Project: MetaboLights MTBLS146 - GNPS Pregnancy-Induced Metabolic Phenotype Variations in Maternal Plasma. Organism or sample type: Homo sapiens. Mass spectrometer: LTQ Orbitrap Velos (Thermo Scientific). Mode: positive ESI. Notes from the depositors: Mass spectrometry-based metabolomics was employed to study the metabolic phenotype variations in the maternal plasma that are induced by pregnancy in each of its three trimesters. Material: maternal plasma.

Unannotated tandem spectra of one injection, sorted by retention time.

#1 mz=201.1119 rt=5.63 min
main peaks, > 15 % at m/z 111.110 129.121 183.115.
other peaks, ≤ 15 % at m/z 147.099 153.168 155.144 157.111 169.062.

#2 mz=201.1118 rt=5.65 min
main peaks, > 15 % at m/z 111.071 129.046 183.091.
other peaks, ≤ 15 % at m/z 101.054 147.056 153.132 155.063 165.115.

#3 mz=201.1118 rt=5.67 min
main peaks, > 15 % at m/z 111.067 129.061 183.071.
other peaks, ≤ 15 % at m/z 101.080 147.072 165.059 169.109 173.086.

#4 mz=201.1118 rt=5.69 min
main peaks, > 15 % at m/z 111.100 129.092 183.111.
other peaks, ≤ 15 % at m/z 147.107 157.095 165.136 169.062.

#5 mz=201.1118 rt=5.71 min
main peaks, > 15 % at m/z 111.050 129.073 183.076.
other peaks, ≤ 15 % at m/z 101.099 147.034 153.058 155.029 165.112 169.128 173.145.

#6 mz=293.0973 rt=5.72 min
main peaks, > 15 % at m/z 247.179.
other peaks, ≤ 15 % at m/z 249.187 275.274.

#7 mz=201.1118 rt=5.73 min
main peaks, > 15 % at m/z 111.087 129.056 183.098.
other peaks, ≤ 15 % at m/z 101.120 147.188 155.082 165.124.

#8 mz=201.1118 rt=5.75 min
main peaks, > 15 % at m/z 111.081 129.050 183.115.
other peaks, ≤ 15 % at m/z 101.095 147.066 153.081 155.063 165.163 169.072.

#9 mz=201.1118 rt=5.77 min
main peaks, > 15 % at m/z 111.119 129.084 183.127.
other peaks, ≤ 15 % at m/z 101.094 147.102 155.038 165.193 169.025.

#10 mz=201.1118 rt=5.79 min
main peaks, > 15 % at m/z 111.083 129.062 183.084.
other peaks, ≤ 15 % at m/z 101.093 147.076 153.159 155.009 169.059.

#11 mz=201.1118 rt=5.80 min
main peaks, > 15 % at m/z 111.086 129.050 183.103.
other peaks, ≤ 15 % at m/z 101.109 147.078 153.091 155.017 165.185 169.037.

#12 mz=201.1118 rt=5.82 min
main peaks, > 15 % at m/z 111.114 129.099 183.125.
other peaks, ≤ 15 % at m/z 101.099 147.098 155.045 165.120 169.015.

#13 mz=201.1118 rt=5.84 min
main peaks, > 15 % at m/z 111.103 129.130 183.132.
other peaks, ≤ 15 % at m/z 147.105 153.139 155.089 157.117 165.198 169.110.

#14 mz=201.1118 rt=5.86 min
main peaks, > 15 % at m/z 111.072 129.049 183.077.
other peaks, ≤ 15 % at m/z 147.068 153.155 155.091 165.159 169.017 173.103.

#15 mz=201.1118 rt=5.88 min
main peaks, > 15 % at m/z 111.098 129.052 183.103.
other peaks, ≤ 15 % at m/z 101.129 147.071 155.050 157.004 165.067 173.109.

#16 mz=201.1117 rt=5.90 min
main peaks, > 15 % at m/z 111.071 129.045 183.066.
other peaks, ≤ 15 % at m/z 101.115 147.059 155.026 165.150 169.108.

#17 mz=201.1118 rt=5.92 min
main peaks, > 15 % at m/z 111.086 129.028 183.095.
other peaks, ≤ 15 % at m/z 101.084 147.073 153.086 155.035 165.158 169.056.

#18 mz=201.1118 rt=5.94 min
main peaks, > 15 % at m/z 111.075 129.074 183.109.
other peaks, ≤ 15 % at m/z 101.082 147.071 153.174 165.118.

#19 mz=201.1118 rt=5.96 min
main peaks, > 15 % at m/z 111.116 129.101 183.141.
other peaks, ≤ 15 % at m/z 101.140 147.100 165.157 173.146.

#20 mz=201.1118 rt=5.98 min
main peaks, > 15 % at m/z 111.129 129.096 183.139.
other peaks, ≤ 15 % at m/z 101.135 147.080 153.060 155.021 165.136 169.124.

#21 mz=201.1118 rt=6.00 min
main peaks, > 15 % at m/z 111.068 129.033 183.087.
other peaks, ≤ 15 % at m/z 101.086 147.062 153.078 155.075 165.081.

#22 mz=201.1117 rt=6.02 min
main peaks, > 15 % at m/z 111.104 129.075 183.111.
other peaks, ≤ 15 % at m/z 101.127 147.079 153.188 155.035 165.114 169.097.

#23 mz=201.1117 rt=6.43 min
main peaks, > 15 % at m/z 111.098 129.074 183.114.
other peaks, ≤ 15 % at m/z 101.107 147.092 153.155 155.030 157.044 169.054 173.164.

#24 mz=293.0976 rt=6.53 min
main peaks, > 15 % at m/z 247.172.
other peaks, ≤ 15 % at m/z 114.148 134.151 149.159 249.091 275.189.

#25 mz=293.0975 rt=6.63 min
main peaks, > 15 % at m/z 132.171 247.164.
other peaks, ≤ 15 % at m/z 134.166 149.115 249.098 275.289.

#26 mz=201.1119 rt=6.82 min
main peaks, > 15 % at m/z 111.124 129.103 183.107.
other peaks, ≤ 15 % at m/z 147.139 153.107 155.139 165.167 169.043.

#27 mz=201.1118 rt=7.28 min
main peaks, > 15 % at m/z 111.077 129.053 183.098.
other peaks, ≤ 15 % at m/z 101.103 147.053 155.002 168.975.

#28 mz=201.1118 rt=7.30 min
main peaks, > 15 % at m/z 111.090 129.062 183.100.
other peaks, ≤ 15 % at m/z 101.105 147.067 155.087 165.110 168.996 173.101.

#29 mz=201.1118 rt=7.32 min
main peaks, > 15 % at m/z 111.058 129.065 183.081.
other peaks, ≤ 15 % at m/z 101.115 147.049 153.034 155.011 157.071 165.073 168.995.

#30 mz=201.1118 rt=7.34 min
main peaks, > 15 % at m/z 111.087 129.078 183.089.
other peaks, ≤ 15 % at m/z 101.111 147.042 155.012 165.080 168.999 173.139.

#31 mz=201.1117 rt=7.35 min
main peaks, > 15 % at m/z 111.099 129.102 183.129.
other peaks, ≤ 15 % at m/z 101.091 147.151 155.067 157.160 165.114 169.139.

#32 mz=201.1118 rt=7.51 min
main peaks, > 15 % at m/z 111.095 129.102 183.147.
other peaks, ≤ 15 % at m/z 147.190 155.124 157.032 165.129 169.092.

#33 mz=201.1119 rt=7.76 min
main peaks, > 15 % at m/z 111.095 129.086 183.117.
other peaks, ≤ 15 % at m/z 101.117 147.095 153.179 155.088 165.096 169.019.

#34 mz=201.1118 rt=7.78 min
main peaks, > 15 % at m/z 111.137 129.102 183.155.
other peaks, ≤ 15 % at m/z 101.134 147.095 155.036 169.080 173.136.

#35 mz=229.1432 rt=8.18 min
main peaks, > 15 % at m/z 129.103 147.066 211.140.
other peaks, ≤ 15 % at m/z 83.098 111.104 141.111 185.162 193.064 197.072.

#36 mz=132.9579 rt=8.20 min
main peaks, > 15 % at m/z 89.002 101.031.
other peaks, ≤ 15 % at m/z 73.060 86.100 87.053 88.001 89.987 91.069 105.060 114.998.

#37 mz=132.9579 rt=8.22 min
main peaks, > 15 % at m/z 89.021 101.049.
other peaks, ≤ 15 % at m/z 87.089 88.071 90.062 105.123 115.142.

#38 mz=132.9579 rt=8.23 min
main peaks, > 15 % at m/z 87.101 88.963 101.079.
other peaks, ≤ 15 % at m/z 88.084 90.040 97.081 105.106 115.067.

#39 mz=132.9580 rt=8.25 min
main peaks, > 15 % at m/z 88.998 101.034 105.094.
other peaks, ≤ 15 % at m/z 86.118 87.065 88.043 90.073 97.097 115.038.

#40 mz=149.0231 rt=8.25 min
main peaks, > 15 % at m/z 117.032 121.038.
other peaks, ≤ 15 % at m/z 93.132 107.076 118.988 131.041.

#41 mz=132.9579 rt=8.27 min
main peaks, > 15 % at m/z 86.104 87.021 88.967 100.983 105.145.
other peaks, ≤ 15 % at m/z 73.011 88.020 90.010 91.060 115.068.

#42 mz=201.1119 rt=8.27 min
main peaks, > 15 % at m/z 111.088 129.022 183.070.
other peaks, ≤ 15 % at m/z 101.112 147.084 155.046 165.108 169.038 171.066 173.059.

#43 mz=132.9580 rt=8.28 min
main peaks, > 15 % at m/z 87.046 88.991 101.019.
other peaks, ≤ 15 % at m/z 86.103 88.125 90.097 91.127 105.030 115.035.

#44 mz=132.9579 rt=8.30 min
main peaks, > 15 % at m/z 87.072 88.983 101.028.
other peaks, ≤ 15 % at m/z 86.122 88.054 90.054 105.081 115.076.

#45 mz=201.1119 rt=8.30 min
main peaks, > 15 % at m/z 111.088 129.082 183.112.
other peaks, ≤ 15 % at m/z 101.109 147.116 155.038 165.172 169.062 171.116 173.077.

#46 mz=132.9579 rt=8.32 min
main peaks, > 15 % at m/z 89.025 101.071.
other peaks, ≤ 15 % at m/z 87.077 91.121 97.031 105.093.

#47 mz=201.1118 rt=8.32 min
main peaks, > 15 % at m/z 111.058 129.044 183.072.
other peaks, ≤ 15 % at m/z 101.085 147.066 155.023 165.090 169.007 171.007 173.083.

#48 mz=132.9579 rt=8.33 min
main peaks, > 15 % at m/z 87.072 88.980 101.041 105.144.
other peaks, ≤ 15 % at m/z 86.111 88.057 90.049 91.093 97.033 114.993.

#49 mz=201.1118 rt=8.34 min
main peaks, > 15 % at m/z 111.110 129.107 183.121.
other peaks, ≤ 15 % at m/z 101.118 147.107 155.050 157.035 165.065 169.055 171.035.

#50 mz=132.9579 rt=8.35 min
main peaks, > 15 % at m/z 87.067 88.977 101.038 105.140.
other peaks, ≤ 15 % at m/z 86.118 88.046 90.018 91.104 97.070 115.094.

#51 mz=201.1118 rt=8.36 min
main peaks, > 15 % at m/z 111.085 129.091 183.123.
other peaks, ≤ 15 % at m/z 101.102 147.083 155.082 157.025 169.046 171.015 173.093.

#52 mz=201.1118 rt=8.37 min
main peaks, > 15 % at m/z 111.090 129.067 183.112.
other peaks, ≤ 15 % at m/z 101.077 147.060 155.031 157.011 169.051 171.025 173.053.

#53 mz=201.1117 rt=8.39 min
main peaks, > 15 % at m/z 111.077 129.062 183.088.
other peaks, ≤ 15 % at m/z 101.140 147.088 155.058 157.006 165.080 169.026 170.998.

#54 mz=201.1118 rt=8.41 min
main peaks, > 15 % at m/z 111.086 129.077 155.010 183.093.
other peaks, ≤ 15 % at m/z 147.138 153.135 157.074 169.105 171.025 173.102.

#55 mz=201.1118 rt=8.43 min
main peaks, > 15 % at m/z 111.098 129.077 155.036 183.096.
other peaks, ≤ 15 % at m/z 101.105 147.084 157.073 169.047 171.022 173.090.

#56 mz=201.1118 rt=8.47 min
main peaks, > 15 % at m/z 111.110 129.047 155.051 183.099.
other peaks, ≤ 15 % at m/z 147.072 156.981 165.163 169.071 171.004 173.041.

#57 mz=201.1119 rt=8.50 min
main peaks, > 15 % at m/z 111.098 129.088 155.066 183.092.
other peaks, ≤ 15 % at m/z 101.141 147.071 157.017 169.026 171.003 173.081.

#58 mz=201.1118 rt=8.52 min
main peaks, > 15 % at m/z 111.083 129.040 155.035 183.079.
other peaks, ≤ 15 % at m/z 101.134 146.991 157.117 169.098 171.017 173.083.

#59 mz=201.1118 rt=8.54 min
main peaks, > 15 % at m/z 111.073 129.081 155.040 183.079.
other peaks, ≤ 15 % at m/z 101.117 147.055 156.992 169.002 171.017 173.100.

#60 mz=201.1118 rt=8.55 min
main peaks, > 15 % at m/z 111.076 129.058 155.019 183.036.
other peaks, ≤ 15 % at m/z 147.067 157.067 165.045 169.075 170.997 173.044.

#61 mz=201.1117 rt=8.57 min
main peaks, > 15 % at m/z 111.081 129.087 183.123.
other peaks, ≤ 15 % at m/z 101.099 147.048 155.074 157.043 169.031 171.017 173.046.

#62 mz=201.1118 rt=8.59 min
main peaks, > 15 % at m/z 111.127 129.105 155.093 183.148.
other peaks, ≤ 15 % at m/z 147.102 157.043 165.187 169.157 171.066 173.202.

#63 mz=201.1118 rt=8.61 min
main peaks, > 15 % at m/z 111.095 129.055 155.034 183.081.
other peaks, ≤ 15 % at m/z 101.113 147.086 157.008 168.974 170.966 173.027.

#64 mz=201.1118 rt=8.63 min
main peaks, > 15 % at m/z 111.063 129.080 183.080.
other peaks, ≤ 15 % at m/z 101.128 147.037 155.039 157.026 169.066 171.061 173.147.

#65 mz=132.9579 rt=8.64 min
main peaks, > 15 % at m/z 87.068 88.993 101.020 105.075.
other peaks, ≤ 15 % at m/z 88.051 90.126 91.051 97.128 115.082.

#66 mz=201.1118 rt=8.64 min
main peaks, > 15 % at m/z 111.121 129.082 183.115.
other peaks, ≤ 15 % at m/z 101.116 147.086 155.041 165.109 169.098 171.034 173.116.

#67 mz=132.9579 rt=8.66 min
main peaks, > 15 % at m/z 88.945 101.050.
other peaks, ≤ 15 % at m/z 87.087 88.042 89.993 97.118 105.117 115.080.

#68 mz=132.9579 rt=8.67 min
main peaks, > 15 % at m/z 89.046 101.070 105.127.
other peaks, ≤ 15 % at m/z 87.104 88.102 90.087 91.085.

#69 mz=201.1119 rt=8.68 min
main peaks, > 15 % at m/z 111.064 129.077 183.085.
other peaks, ≤ 15 % at m/z 101.082 147.061 155.022 157.002 168.981 171.018 173.132.

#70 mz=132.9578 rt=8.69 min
main peaks, > 15 % at m/z 87.051 88.992 101.051 105.093.
other peaks, ≤ 15 % at m/z 88.050 90.121 115.084 119.026.

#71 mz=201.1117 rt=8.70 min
main peaks, > 15 % at m/z 111.110 129.060 183.111.
other peaks, ≤ 15 % at m/z 101.106 147.077 155.044 157.042 165.101 169.139 171.018.

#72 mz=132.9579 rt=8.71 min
main peaks, > 15 % at m/z 87.072 89.000 101.054 105.058.
other peaks, ≤ 15 % at m/z 88.049 90.097 97.114 118.985.

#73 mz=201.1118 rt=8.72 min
main peaks, > 15 % at m/z 111.084 129.061 183.094.
other peaks, ≤ 15 % at m/z 101.127 147.094 155.069 165.117 169.019 170.970 173.088.

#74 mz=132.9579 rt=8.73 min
main peaks, > 15 % at m/z 89.015 101.036 105.129.
other peaks, ≤ 15 % at m/z 88.059 90.127 97.117 115.060.

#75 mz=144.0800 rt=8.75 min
main peaks, > 15 % at m/z 98.083 99.126 100.970 102.058 111.054 117.065 126.160 127.049.
other peaks, ≤ 15 % at m/z 100.129 115.059.

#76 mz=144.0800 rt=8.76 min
main peaks, > 15 % at m/z 99.139 116.110 117.130 118.141 126.095 127.103.
other peaks, ≤ 15 % at m/z 100.075 101.111 102.129 113.046.

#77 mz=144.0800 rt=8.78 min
main peaks, > 15 % at m/z 112.097 116.129 126.089 127.143.
other peaks, ≤ 15 % at m/z 58.075 85.058 88.108 109.093 111.148 115.051.

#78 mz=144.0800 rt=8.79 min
main peaks, > 15 % at m/z 112.147 117.141 127.027.
other peaks, ≤ 15 % at m/z 101.063 111.149 126.107.

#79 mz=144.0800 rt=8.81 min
main peaks, > 15 % at m/z 112.047 117.130 127.100.
other peaks, ≤ 15 % at m/z 101.022 111.099 113.134 118.143 126.139.

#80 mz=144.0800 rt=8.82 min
main peaks, > 15 % at m/z 112.041 117.130 127.026.
other peaks, ≤ 15 % at m/z 71.046 101.012 102.064 116.145 118.146 126.117 131.088.

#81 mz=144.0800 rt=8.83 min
main peaks, > 15 % at m/z 99.088 112.133 117.081 126.056 127.084.
other peaks, ≤ 15 % at m/z 85.113 100.124 101.096 102.104 111.090.

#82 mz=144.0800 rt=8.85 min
main peaks, > 15 % at m/z 101.043 112.144 126.066 127.055.
other peaks, ≤ 15 % at m/z 82.999 88.050 100.080 113.038 115.126.

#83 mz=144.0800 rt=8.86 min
main peaks, > 15 % at m/z 99.122 112.114 127.071.
other peaks, ≤ 15 % at m/z 101.065 126.121.

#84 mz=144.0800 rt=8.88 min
main peaks, > 15 % at m/z 101.078 112.147 126.161 127.042.
other peaks, ≤ 15 % at m/z 74.050 87.123 111.136 113.099.

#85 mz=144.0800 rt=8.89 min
main peaks, > 15 % at m/z 84.073 99.050 112.069 126.088 127.049.
other peaks, ≤ 15 % at m/z 85.004 101.026 116.096 117.103 128.079.

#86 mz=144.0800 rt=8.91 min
main peaks, > 15 % at m/z 84.120 112.107 127.078.
other peaks, ≤ 15 % at m/z 100.093 101.039 102.136 115.100 116.158 117.146 126.123.

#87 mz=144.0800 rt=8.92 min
main peaks, > 15 % at m/z 98.101 99.069 112.096 127.051.
other peaks, ≤ 15 % at m/z 100.033 101.063 102.070 116.116 117.087 126.119.

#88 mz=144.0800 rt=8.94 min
main peaks, > 15 % at m/z 99.031 112.069 126.101 127.045.
other peaks, ≤ 15 % at m/z 100.993 102.082 113.038 114.092 117.098.

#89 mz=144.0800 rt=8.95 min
main peaks, > 15 % at m/z 84.107 98.055 112.053 127.046.
other peaks, ≤ 15 % at m/z 85.055 101.014 101.994 116.059 117.084 126.123.

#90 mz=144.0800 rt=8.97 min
main peaks, > 15 % at m/z 98.087 99.077 112.081 126.120 127.100.
other peaks, ≤ 15 % at m/z 101.091 111.103 116.111 117.101 129.054.

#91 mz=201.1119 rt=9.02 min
main peaks, > 15 % at m/z 111.086 129.081 183.094.
other peaks, ≤ 15 % at m/z 101.086 147.096 155.151 157.065 169.066 173.124 186.154.

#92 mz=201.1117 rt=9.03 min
main peaks, > 15 % at m/z 111.100 129.068 183.100.
other peaks, ≤ 15 % at m/z 147.087 155.087 157.033 169.024 171.043 173.207 186.171.

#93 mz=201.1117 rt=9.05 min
main peaks, > 15 % at m/z 111.124 129.059 183.092.
other peaks, ≤ 15 % at m/z 101.126 147.075 155.054 169.071 171.027 173.136 186.038.

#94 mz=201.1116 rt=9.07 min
main peaks, > 15 % at m/z 111.067 129.063 183.107.
other peaks, ≤ 15 % at m/z 101.126 147.026 155.046 169.073 171.046 173.060 186.125.

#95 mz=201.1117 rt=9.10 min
main peaks, > 15 % at m/z 111.078 129.056 183.122.
other peaks, ≤ 15 % at m/z 147.098 155.060 156.999 169.123 171.068 173.064 186.079.

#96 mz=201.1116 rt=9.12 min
main peaks, > 15 % at m/z 111.119 129.090 183.143.
other peaks, ≤ 15 % at m/z 101.113 147.117 155.190 157.093 169.067 173.137 186.174.

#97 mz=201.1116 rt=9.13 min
main peaks, > 15 % at m/z 111.103 129.062 183.102.
other peaks, ≤ 15 % at m/z 101.110 147.021 155.088 168.999 171.087 173.091 186.061.

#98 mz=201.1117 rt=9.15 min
main peaks, > 15 % at m/z 111.059 129.080 183.102.
other peaks, ≤ 15 % at m/z 147.026 155.027 157.029 169.006 171.021 173.108 186.042.

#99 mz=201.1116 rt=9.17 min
main peaks, > 15 % at m/z 111.089 129.042 183.071.
other peaks, ≤ 15 % at m/z 101.097 147.046 155.131 157.090 169.060 171.002 173.175.

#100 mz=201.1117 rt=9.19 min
main peaks, > 15 % at m/z 111.082 129.085 183.073.
other peaks, ≤ 15 % at m/z 101.072 147.056 155.136 156.999 169.020 171.044 173.070.
